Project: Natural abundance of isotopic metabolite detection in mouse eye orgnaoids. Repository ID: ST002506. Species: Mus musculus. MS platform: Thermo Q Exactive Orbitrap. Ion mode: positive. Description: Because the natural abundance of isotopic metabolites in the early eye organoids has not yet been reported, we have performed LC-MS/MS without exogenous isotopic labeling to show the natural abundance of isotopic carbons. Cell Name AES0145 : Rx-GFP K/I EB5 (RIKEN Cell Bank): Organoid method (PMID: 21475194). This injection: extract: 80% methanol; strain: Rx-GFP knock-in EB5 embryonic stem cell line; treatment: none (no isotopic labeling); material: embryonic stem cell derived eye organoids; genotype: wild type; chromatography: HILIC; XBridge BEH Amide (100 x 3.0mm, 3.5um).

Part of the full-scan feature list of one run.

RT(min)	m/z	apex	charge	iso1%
4.33	168.051	5.0e4	-	-
4.33	195.149	4.9e4	-	-
4.33	184.056	4.8e4	-	-
4.33	185.059	4.3e4	-	-
4.33	134.106	4.3e4	-	-
4.33	139.123	4.2e4	-	-
4.33	106.086	4.2e4	-	-
4.33	125.059	4.1e4	-	-
4.33	182.190	4.0e4	-	-
4.33	132.093	3.9e4	-	-
4.33	142.124	3.8e4	-	-
4.33	135.103	3.7e4	-	-
4.33	176.147	3.7e4	-	-
4.33	89.060	3.1e4	-	-
4.36	123.941	8.7e4	-	-
4.36	107.967	7.4e4	-	-
4.36	80.049	5.2e4	-	-
4.36	207.061	3.3e4	-	-
4.36	114.093	3.3e4	-	-
4.39	267.145	3.5e5	1	14
4.39	225.072	1.7e5	-	-
4.39	112.075	4.9e4	-	-
4.39	114.070	4.8e4	-	-
4.39	202.107	3.6e4	-	-
4.39	141.120	3.3e4	-	-
4.39	245.186	3.1e4	-	-
4.39	393.208	2.9e4	-	-
4.39	132.121	2.5e4	-	-
4.42	261.130	7.8e5	-	-
4.42	123.060	1.3e5	-	-
4.42	130.159	1.1e5	-	-
4.42	139.914	6.9e4	-	-
4.42	65.019	4.0e4	-	-
4.42	362.241	4.0e4	-	-
4.42	101.071	3.6e4	-	-
4.45	130.124	4.4e4	-	-
4.45	73.532	4.1e4	-	-
4.45	158.146	4.0e4	-	-
4.45	185.138	3.7e4	-	-
4.45	73.084	3.6e4	-	-
